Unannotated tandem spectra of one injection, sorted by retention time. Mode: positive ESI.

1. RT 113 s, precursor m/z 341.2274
110.0719:100 113.1079:49 170.1021:51 244.9213:71 252.9552:56 267.9301:66 269.9013:49 276.1690:55 279.8890:51 282.0740:57 285.1844:51 294.8706:51 294.9184:96 297.2107:50 299.9077:53 331.2209:85 332.7143:80 338.9124:65

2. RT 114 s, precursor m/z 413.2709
165.1141:50 209.0890:41 224.8967:36 273.8687:44 280.8487:39 292.9133:47 302.8870:37 306.9530:48 320.8980:52 323.9283:39 329.8943:40 332.8693:50 335.8594:38 338.9160:36 349.3565:40 350.8806:42 366.8563:39 370.8874:100

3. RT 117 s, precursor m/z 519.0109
221.1164:38 232.9330:42 261.1521:39 388.8936:37 396.8579:47 404.4914:41 407.8516:37 408.8315:39 424.8822:49 442.4876:42 445.8258:39 451.9977:37 460.5050:50 489.4798:49 498.4889:63 499.0022:43 507.5028:100 519.0166:47

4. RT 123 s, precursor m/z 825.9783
454.8637:22 622.7560:15 637.8801:20 647.7394:16 654.7685:12 662.7061:15 679.7103:15 681.7042:12 693.2413:22 698.0967:25 700.4492:18 703.9826:13 708.9284:22 722.5692:22 745.5547:26 795.2971:17 823.0356:19 825.9663:100

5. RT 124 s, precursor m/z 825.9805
203.0594:22 280.2287:28 395.2024:15 510.8516:13 592.3593:23 594.8564:14 616.7018:16 622.7709:19 630.8026:17 670.6916:22 673.9322:14 700.7336:14 709.1245:15 724.8500:19 820.4342:17 822.0144:14 823.0360:15 825.9821:100

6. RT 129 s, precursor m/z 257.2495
97.9578:37 106.9625:30 140.9195:69 140.9918:31 143.0362:32 169.9153:33 176.9918:31 199.9207:32 216.9310:66 218.9390:40 222.9431:37 234.9424:86 236.9485:100 240.9508:40 248.9441:41 250.9303:32 252.9553:37 254.9618:41

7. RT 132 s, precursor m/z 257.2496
133.0533:42 133.9778:39 142.9862:44 146.9180:37 165.8976:57 167.0413:39 170.9624:38 174.9458:42 183.9114:35 194.9141:62 200.9261:100 200.9461:37 216.9434:68 218.9375:65 226.9428:35 234.9376:40 236.9468:70 242.9278:38

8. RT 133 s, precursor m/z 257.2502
123.0095:30 133.9777:27 143.0814:29 158.9408:27 159.9409:29 164.9300:31 170.9617:31 174.9695:27 176.9256:31 185.9048:33 200.9282:87 208.0084:26 212.9216:49 232.9421:29 234.9444:86 236.9500:100 240.9435:34 252.9520:29

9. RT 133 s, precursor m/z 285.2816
110.0764:62 121.1055:49 134.9424:48 161.0958:48 174.8958:100 180.9214:49 198.9208:54 201.9565:49 202.9187:50 211.9129:55 214.9279:52 214.9571:47 215.8947:50 216.9300:75 218.8906:56 229.9146:58 260.9206:62 262.9917:51

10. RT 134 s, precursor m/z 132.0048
107.4653:75 115.9705:83 116.9350:75 124.9784:100

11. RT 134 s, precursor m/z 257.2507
97.9578:59 133.9777:59 134.9445:53 135.9406:51 157.9513:64 158.9323:72 164.9355:53 176.9071:56 193.9598:54 198.9223:88 200.9276:100 212.9177:85 216.9341:86 218.9387:54 230.9319:62 234.9377:74 240.9343:54 249.9414:54

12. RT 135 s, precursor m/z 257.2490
88.9526:43 97.9913:43 136.9402:44 137.9832:43 142.9314:43 151.9563:41 159.9535:48 186.9047:47 200.9316:71 201.9226:41 202.9311:45 212.9251:99 213.9836:51 218.9372:58 234.9397:90 236.9522:100 238.9459:67 252.9520:41

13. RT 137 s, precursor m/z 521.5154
230.0836:57 391.3347:48 399.3914:50 401.3865:46 418.6982:46 418.8367:61 420.8307:51 422.6617:65 432.8240:49 436.8536:54 451.5018:81 458.8196:48 480.4908:81 485.8277:46 498.5068:100 505.0163:48 508.0082:48 512.0173:52

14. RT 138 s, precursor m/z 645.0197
147.0821:61 168.0681:71 237.0914:79 294.0783:87 312.9196:74 368.8793:53 416.2097:53 421.8356:100 438.3107:74 444.3143:57 446.8559:57 474.7887:75 476.9116:75 528.2247:67 569.2236:61 573.0190:70 623.0441:59 627.7922:61

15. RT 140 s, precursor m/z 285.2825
167.9288:58 170.9650:42 191.9473:42 198.9143:61 202.9164:46 203.9127:48 212.9165:46 226.9179:42 234.9531:100 236.9535:45 242.9091:43 242.9557:48 243.9027:44 245.8960:47 249.9351:54 251.9149:46 258.8896:50 269.9316:54

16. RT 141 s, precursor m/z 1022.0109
88.8794:4 367.8633:29 623.0441:14 789.2919:23 797.1783:37 829.7006:33 849.5086:8 860.6880:29 866.9349:32 867.0111:12 944.0046:100 945.0009:27 945.2866:12 946.8047:12 948.2259:33 949.9426:11 965.4937:12

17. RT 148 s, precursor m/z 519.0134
127.0872:55 155.0803:37 286.1497:36 310.1236:37 386.8438:37 386.9886:36 404.4869:41 417.4001:43 425.1325:43 433.4701:34 438.2427:35 442.2193:35 442.4914:56 466.2284:34 482.9150:39 498.4949:100 507.4856:70 507.9992:42

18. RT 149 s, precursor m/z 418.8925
110.0701:97 129.1047:100 141.1023:84 175.0775:61 199.1100:80 244.1694:88 279.1270:72 320.8053:60 323.3590:60 329.8979:60 331.1178:60 332.8795:68 353.1871:82 356.1067:60 358.8875:56 369.3955:69 398.8506:57 411.2387:56

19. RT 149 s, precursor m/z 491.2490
127.0888:35 129.1027:100 141.1029:31 145.0999:37 173.0931:59 252.1060:33 297.1650:39 345.6949:34 353.1497:29 358.3636:32 359.8231:34 372.7154:29 413.2844:28 435.2121:28 440.7139:30 448.4897:29 455.2670:28 469.3262:34

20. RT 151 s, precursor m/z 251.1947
120.0608:26 129.1058:67 146.0942:24 147.1135:28 170.1930:25 193.9820:26 197.1808:26 198.9335:46 208.1289:28 210.9290:28 212.7568:28 216.9368:51 220.9625:26 221.9280:25 225.1624:36 226.1639:23 234.9470:100 243.1747:41

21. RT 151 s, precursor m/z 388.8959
116.0862:44 136.0752:66 149.0245:100 149.0777:43 152.0888:48 195.9438:47 217.1070:47 230.1439:73 264.8540:45 269.0878:47 276.8872:45 282.8567:43 310.0675:45 313.9221:49 320.8889:47 329.9015:43 332.8650:64 354.8903:85

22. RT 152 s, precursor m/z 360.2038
120.0848:32 129.1023:96 138.0674:21 147.1104:27 156.0762:31 185.0925:27 213.0889:44 222.1296:33 226.1563:43 244.1697:100 256.1284:35 298.0883:22 307.8881:21 308.9134:22 310.9056:29 315.2118:28 331.2222:21 334.8879:20

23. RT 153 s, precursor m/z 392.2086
102.0555:22 129.1013:40 136.0830:33 149.0261:100 167.0369:36 203.1121:25 279.1536:27 281.1306:26 299.1215:23 330.9257:29 338.1487:41 350.2088:25 354.1840:39 357.8853:23 373.2189:23 385.3773:26 386.2021:25 389.2155:23

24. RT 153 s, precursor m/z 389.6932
110.0741:93 129.1047:49 149.0245:100 183.0988:47 194.0957:52 215.1419:88 221.1094:67 234.9359:49 268.0865:51 285.8536:50 299.1291:50 316.8679:61 327.8831:56 330.4047:78 345.6835:51 352.8581:53 354.1865:49 355.1883:54

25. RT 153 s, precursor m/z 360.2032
129.1034:52 130.1039:25 136.0767:22 147.1117:37 169.0979:43 185.0930:43 195.0868:29 208.1060:21 213.0904:42 226.1590:25 244.1682:100 260.1303:22 269.9248:22 290.9007:23 300.1121:25 300.9091:31 302.8905:23 320.8995:37

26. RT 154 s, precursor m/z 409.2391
129.0730:37 129.1034:100 169.0965:56 205.1166:33 207.1052:34 257.1123:31 267.0968:29 284.1904:29 325.1437:31 328.3894:31 331.2331:32 336.1847:31 338.8904:31 341.2449:56 377.2088:31 388.8992:42 402.7153:33 405.8605:33

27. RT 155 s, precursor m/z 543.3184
127.0893:32 129.1052:27 147.1131:72 212.1407:16 230.1521:32 248.1613:30 249.1665:16 268.1664:23 296.1617:23 301.1905:19 319.2012:34 395.4879:25 424.4759:15 442.4914:28 451.4951:16 451.9947:13 525.3157:17 543.3209:100

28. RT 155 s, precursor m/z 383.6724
129.1043:100 136.0784:61 155.0829:78 173.0954:57 187.1061:39 211.1436:59 231.1020:52 244.1674:83 251.1006:39 262.0952:43 265.1197:53 267.1586:39 290.9050:40 296.1992:60 302.8905:40 325.1410:45 331.2189:52 380.0900:39

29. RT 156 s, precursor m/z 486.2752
127.0881:65 128.0918:9 155.0835:100 156.0864:13 244.1301:14 252.1376:27 283.1848:10 312.1836:11 330.9217:8 349.1884:9 360.7112:16 362.2109:7 409.2360:33 409.7371:21 457.7574:9 458.2641:7 477.2914:13 486.2714:10

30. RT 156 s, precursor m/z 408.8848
110.0720:18 115.0864:19 127.0879:100 155.0824:57 198.1261:13 205.0796:13 213.1257:55 226.1223:29 254.1693:17 294.8091:14 300.9263:15 329.9015:13 332.7742:14 334.8624:25 340.2069:20 359.8835:15 370.8832:31 405.6721:13

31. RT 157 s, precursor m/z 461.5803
127.0868:100 129.0918:61 156.0759:70 261.8891:40 291.7043:45 304.1803:38 311.1548:37 349.3974:39 352.8831:65 367.3824:44 370.8833:44 377.1779:38 386.3351:38 403.7224:48 411.1875:41 437.8234:38 438.2232:38 459.2844:43

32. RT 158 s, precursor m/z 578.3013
127.0884:100 129.1024:45 155.0835:99 310.1481:38 344.2198:41 346.3573:38 380.1870:53 383.3912:41 447.1967:40 460.8211:49 466.1511:41 485.9506:41 487.7651:38 497.1134:38 499.4768:38 524.5901:38 527.2463:49 558.1295:38

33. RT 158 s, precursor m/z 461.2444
129.1032:100 155.0803:53 173.0953:57 201.0864:36 227.0897:27 230.1511:45 270.1531:44 339.1945:28 342.2251:29 353.6773:30 355.6975:28 361.1986:27 366.1666:29 370.8869:58 377.6689:28 391.1182:34 409.1991:27 448.8607:30

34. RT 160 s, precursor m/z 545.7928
126.0551:23 127.0888:100 155.0836:91 195.1168:24 219.1056:20 244.1321:36 252.1363:25 253.1381:31 327.8840:21 339.9977:22 341.1863:25 347.1244:20 372.1047:25 380.2142:18 412.8385:32 424.4598:21 543.3165:25 544.2590:23

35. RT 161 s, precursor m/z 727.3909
127.0895:88 128.0936:76 155.0868:100 413.2742:56 467.1743:64 469.6768:57 483.6675:62 520.2188:58 521.9133:76 594.4196:59 602.3695:56 606.3030:60 623.0639:69 626.5013:69 627.8570:61 630.4128:56 665.2137:70 725.8416:56

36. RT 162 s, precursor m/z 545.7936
127.0892:72 155.0797:100 301.1542:34 341.1835:62 345.6946:40 372.1162:36 395.9980:36 441.9940:37 442.5123:36 464.1723:33 472.8696:34 481.0332:33 481.7742:32 488.7316:36 490.7002:36 497.7481:33 526.3174:44 544.2905:47

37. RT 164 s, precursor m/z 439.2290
110.0729:53 136.0758:38 141.1069:65 143.1178:45 157.1095:43 169.0998:50 215.1409:100 282.1141:42 334.6902:38 371.8437:38 374.8454:51 389.6829:46 394.7278:46 404.7360:57 405.1752:41 405.2433:74 424.1687:44 426.2333:85

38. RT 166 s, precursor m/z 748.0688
252.1397:100 331.1606:51 366.1450:48 409.7227:40 410.2505:46 444.6877:38 468.2417:40 476.8507:37 519.2841:40 536.9326:37 573.3239:42 639.3033:38 654.1677:39 661.3184:40 668.2559:40 679.5858:38 723.3130:42 728.7505:38

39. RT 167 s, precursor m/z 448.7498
120.0892:44 129.1062:100 132.1115:40 146.0557:46 170.0632:54 201.1225:60 215.1390:47 217.0802:66 217.1405:58 228.1797:43 335.1491:46 335.3714:44 341.2368:89 357.8213:42 369.6977:42 380.4043:49 423.2019:43 426.2148:43

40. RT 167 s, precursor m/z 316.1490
110.0723:54 120.0809:100 129.1044:82 147.0773:25 148.1291:29 166.0873:25 192.1017:26 212.9245:25 223.0976:27 232.8996:26 233.9455:27 244.1421:25 248.9024:27 257.9458:29 260.9174:45 269.9234:28 276.1360:26 308.0997:41

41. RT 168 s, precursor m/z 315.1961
110.0713:90 117.1027:45 120.0825:100 129.1022:76 147.1135:46 153.1042:49 153.1386:46 196.1333:47 200.9453:50 211.1256:72 227.9122:49 244.1328:51 253.9500:84 273.8876:45 278.9064:57 291.9049:46 299.0993:55 312.8351:47

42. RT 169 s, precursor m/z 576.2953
110.0731:19 182.0850:20 200.1420:22 201.1251:26 348.1667:29 349.1730:24 360.1705:19 418.1323:18 446.5404:17 466.1897:20 467.7767:19 479.1263:20 490.7311:20 502.1580:18 516.7430:21 536.2780:31 558.6091:17 576.2949:100

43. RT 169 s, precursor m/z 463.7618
110.0722:27 129.1032:33 215.1430:100 216.1476:38 219.1616:28 222.1504:29 293.0791:27 325.1868:33 341.2097:27 342.6781:27 353.1348:29 369.2195:27 370.8833:39 388.9026:35 390.8939:27 404.0903:32 415.8119:27 421.5046:29

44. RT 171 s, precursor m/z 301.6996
110.0717:89 120.0835:38 129.1056:94 140.0734:34 147.1139:100 152.0839:35 157.1427:50 173.1300:84 197.1380:36 209.0689:35 227.0807:40 227.7470:45 251.9117:56 264.1161:38 271.1910:52 279.0738:43 279.8990:46 282.9136:35

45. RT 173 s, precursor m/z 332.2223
120.0818:38 129.1043:100 156.0809:38 167.9210:26 169.1379:32 171.1211:26 196.1556:57 204.1117:30 223.1458:40 232.1803:27 269.9340:27 271.9191:27 281.9115:27 287.1775:30 294.9082:33 296.1441:26 297.9028:28 303.0914:27

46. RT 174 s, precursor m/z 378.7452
102.0571:30 120.0827:49 129.1045:100 176.1139:33 226.1200:35 242.1374:32 260.2065:29 268.0767:28 271.1564:29 276.9534:43 292.1736:29 294.9027:29 311.1724:40 311.3620:29 314.9225:37 338.6632:31 345.7242:33 374.1960:33

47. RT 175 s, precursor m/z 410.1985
101.0747:25 110.0727:67 136.0763:79 156.1023:32 189.0166:32 196.0971:27 201.1274:100 213.1299:26 250.0673:25 256.1303:25 265.0970:27 267.1228:26 314.8667:32 334.8796:29 341.2371:31 370.8762:45 374.1537:26 388.2071:27

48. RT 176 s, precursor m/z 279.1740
97.9953:21 102.0495:18 103.0558:24 120.0814:100 124.0115:17 134.9423:33 143.9994:19 165.9283:17 166.0950:18 166.9116:17 177.9914:18 188.0710:23 193.9487:18 222.9371:18 223.9307:23 236.9504:18 238.9243:22 250.9965:19

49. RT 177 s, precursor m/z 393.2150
133.1084:15 136.0759:23 149.0242:30 227.0914:20 233.9060:16 235.1251:16 240.1427:23 276.8872:19 277.1257:26 281.0766:19 295.1133:15 308.9191:16 325.1633:15 330.9301:17 340.1775:16 354.0891:16 373.7034:16 393.2132:100

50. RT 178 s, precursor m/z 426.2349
110.0737:89 114.0560:30 115.0849:30 129.1050:36 133.0641:43 171.1133:31 215.1419:95 227.1030:55 229.1558:31 240.1337:33 267.1147:48 352.2064:35 356.1445:36 368.1630:32 381.2279:100 396.1516:48 399.2397:34 400.2307:56

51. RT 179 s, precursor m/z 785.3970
243.1356:38 332.1827:39 347.1615:41 354.1559:39 391.7915:39 400.1514:38 474.7366:39 478.1989:38 502.9253:43 528.2476:38 559.0984:49 578.3575:64 583.4707:43 594.2546:49 669.2698:38 691.5341:47 700.7758:38 783.4364:100

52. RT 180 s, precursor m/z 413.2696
116.0691:47 120.0821:85 129.1033:62 136.0764:73 153.0623:48 189.0183:58 231.1232:45 275.0919:45 289.1064:48 309.1430:45 313.1661:48 316.8665:49 320.9800:51 355.8889:50 370.8905:100 371.8808:69 391.6576:45 399.2084:46

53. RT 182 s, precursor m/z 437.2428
121.0814:28 129.1035:46 136.0768:35 174.0651:22 197.1771:21 265.1500:23 300.1121:21 311.8152:21 331.1787:21 335.1200:24 374.6852:21 377.2000:24 378.6867:24 386.1982:21 407.0321:21 430.1906:21 435.2726:22 437.2397:100

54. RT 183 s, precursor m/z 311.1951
110.0732:71 120.0840:36 129.1053:67 157.1359:79 162.1063:32 166.0632:74 181.1108:31 207.1277:44 209.1064:100 227.1175:32 230.8903:30 235.1199:88 266.9114:24 278.1769:23 287.1554:28 288.9315:24 294.9249:31 304.1783:34

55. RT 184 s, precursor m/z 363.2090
104.0597:45 120.0821:100 129.1039:58 130.0653:73 132.1012:42 144.0901:44 177.1057:56 249.7904:50 269.1237:43 276.7117:42 290.1259:44 302.8939:73 305.8591:64 314.1904:65 320.9139:45 323.8746:55 327.1456:44 345.2545:45

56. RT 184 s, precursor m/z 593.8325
106.0526:26 183.1158:28 229.1212:100 242.1872:21 247.1311:55 258.1165:23 370.2472:23 406.7429:21 463.2611:22 470.7695:28 483.3314:31 518.2733:25 521.2969:22 527.2701:21 535.2916:33 535.7909:36 585.3258:23 593.8333:53

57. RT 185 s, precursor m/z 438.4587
110.0726:84 115.0913:93 120.0816:86 121.0873:100 127.0865:72 129.1070:91 130.0936:100 147.0725:70 220.9477:61 312.0542:75 336.8929:73 350.9019:82 379.3648:64 386.1669:70 417.7051:75 418.1974:73 419.8594:64 424.1851:61

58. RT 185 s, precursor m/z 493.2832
110.0719:100 120.0831:73 129.1042:49 136.0778:55 166.0938:48 198.0892:45 230.1409:42 296.1330:45 306.1500:47 311.1303:42 366.1361:43 374.6774:52 418.1934:47 422.0318:49 429.6747:43 432.2683:45 445.1201:51 482.3116:46

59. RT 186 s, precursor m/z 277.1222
103.0596:11 115.0507:11 120.0819:100 121.0825:26 129.1081:17 136.0450:10 152.9515:22 164.0566:11 180.9497:11 198.9332:13 203.9156:10 216.9408:15 218.0699:10 220.0641:10 226.1100:12 230.9302:17 234.9582:10 242.9153:10

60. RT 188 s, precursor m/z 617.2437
201.1287:72 338.1763:63 364.7057:55 371.2305:53 400.1912:63 442.2904:56 444.7087:57 470.3585:59 485.7382:100 523.2736:54 527.2234:54 530.7938:55 542.2860:63 557.8098:56 599.2427:56 599.9688:67 606.7245:54 608.7263:55

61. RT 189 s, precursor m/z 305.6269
110.0701:49 120.0809:100 157.1045:50 170.9650:47 174.9985:40 194.0957:44 236.0812:49 240.0824:44 246.0989:52 247.9005:40 252.9204:40 255.0803:45 257.0899:42 258.9377:45 262.9255:56 269.9274:56 279.0605:40 302.0944:40

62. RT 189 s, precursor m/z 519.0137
129.1024:62 170.9806:48 190.0467:40 215.1400:93 217.1510:43 273.1413:45 291.1437:42 354.1640:49 373.4457:44 414.3279:43 427.1908:45 433.4935:82 442.4925:46 448.7257:40 451.4944:64 495.1098:41 498.4994:98 507.5002:100

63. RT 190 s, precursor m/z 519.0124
104.0536:32 162.0748:31 205.0938:44 341.8203:31 365.2000:32 398.6656:32 399.8687:31 410.1538:33 424.4762:56 442.4085:36 442.4930:34 450.1856:31 451.4958:89 480.4802:90 481.2720:39 498.4982:100 499.9039:31 507.5036:62

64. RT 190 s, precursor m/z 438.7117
98.0071:29 110.0734:33 120.0827:80 136.0793:100 137.0811:28 182.0827:32 217.1375:34 260.0918:38 268.1679:30 279.1071:27 285.8704:27 299.1785:27 336.0497:27 364.1738:27 371.9396:28 376.8416:27 415.7023:45 429.1963:38

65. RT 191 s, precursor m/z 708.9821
106.0491:63 173.1264:53 201.0948:59 267.1390:100 434.7182:56 492.2348:52 498.2366:59 541.7995:56 556.7809:54 565.7816:52 582.8459:56 622.7808:52 637.4227:66 650.7972:65 668.6006:57 679.7518:59 687.1971:54 706.2997:52

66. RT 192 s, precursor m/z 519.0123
136.0745:66 201.1242:34 229.1537:34 233.1313:31 272.1620:41 373.7150:31 393.0728:30 395.4858:54 398.7291:52 412.7286:31 440.7632:51 442.4852:48 451.4952:45 454.2781:30 471.7364:34 498.5069:100 498.9938:46 507.5134:68

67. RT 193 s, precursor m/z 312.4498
110.0718:73 112.0879:37 129.1064:69 150.1049:33 156.0784:100 157.1133:47 174.9011:50 210.1609:49 225.1774:41 242.2010:48 243.2000:35 248.9042:42 260.9045:35 270.1907:40 276.9138:47 278.9052:39 278.9442:36 296.9156:38

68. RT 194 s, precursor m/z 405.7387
120.0806:100 129.0993:66 136.0771:38 143.1207:74 182.0870:28 188.0738:32 221.9487:32 240.1454:29 264.9026:29 269.9143:38 270.1563:31 310.1562:29 315.1909:28 316.0642:28 333.7261:30 378.6854:46 382.6590:29 396.1327:28

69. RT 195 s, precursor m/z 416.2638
120.0808:88 129.1033:92 130.0601:63 131.0506:100 156.0753:65 173.1294:83 201.1245:74 247.1345:65 300.1397:70 301.1370:77 320.9048:74 320.9142:67 326.8217:69 338.9111:90 355.2103:97 383.2758:84 386.1786:66 414.2702:82

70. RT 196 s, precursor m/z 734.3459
259.1362:87 261.1167:71 341.1326:75 370.2068:75 414.1335:75 431.1776:71 438.9693:92 470.2722:85 477.5854:80 486.9250:92 508.8249:71 534.7581:77 555.4293:77 593.5999:76 616.7759:73 674.7332:81 676.2591:75 734.3437:100

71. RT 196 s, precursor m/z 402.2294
113.0719:20 120.0848:22 129.1047:18 136.9472:15 143.1186:15 173.1308:100 174.1304:20 201.1237:19 237.1281:17 248.7535:14 249.9319:13 254.1618:25 302.6758:16 303.1815:13 350.1753:31 351.8989:15 360.6730:20 361.7131:13

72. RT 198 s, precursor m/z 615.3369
147.0749:72 148.0782:43 191.1045:43 201.1371:61 229.1545:60 234.1085:100 244.0955:44 371.1992:51 393.1320:49 449.2487:45 469.9097:55 512.2334:46 534.2414:43 561.3029:47 588.0369:45 590.8054:43 604.7493:43 613.3957:59

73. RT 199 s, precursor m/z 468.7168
118.0652:42 129.1038:59 132.0822:34 132.1041:37 159.0965:100 170.0596:36 190.0723:41 202.0870:63 243.1729:45 260.1970:29 285.0898:31 349.1853:28 352.8758:52 370.8860:41 371.8877:38 403.6549:40 460.2035:34 460.7035:61

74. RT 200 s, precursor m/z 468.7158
102.0600:30 132.1032:30 159.0934:100 240.1378:47 322.0398:30 322.1056:34 345.8094:33 354.8835:38 370.8835:34 376.1216:33 388.8973:51 389.8929:32 403.4265:35 403.8743:30 412.2119:34 419.9942:31 427.9274:34 446.7213:33

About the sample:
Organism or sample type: Homo sapiens
Acquired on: maXis
Preparation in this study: Sputum extracted sequentially with ethyl acetate then methanol, dried and redissolved in methanol. Bruker maXis qTOF, water/acetonitrile gradient with 0.1% formic acid, 840 s run, positive ion data-dependent MS/MS.
Extract: ethyl acetate then methanol
Material: sputum
Clinical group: cystic fibrosis
Method: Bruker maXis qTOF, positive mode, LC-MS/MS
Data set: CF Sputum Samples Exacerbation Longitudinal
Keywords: cystic fibrosis, sputum
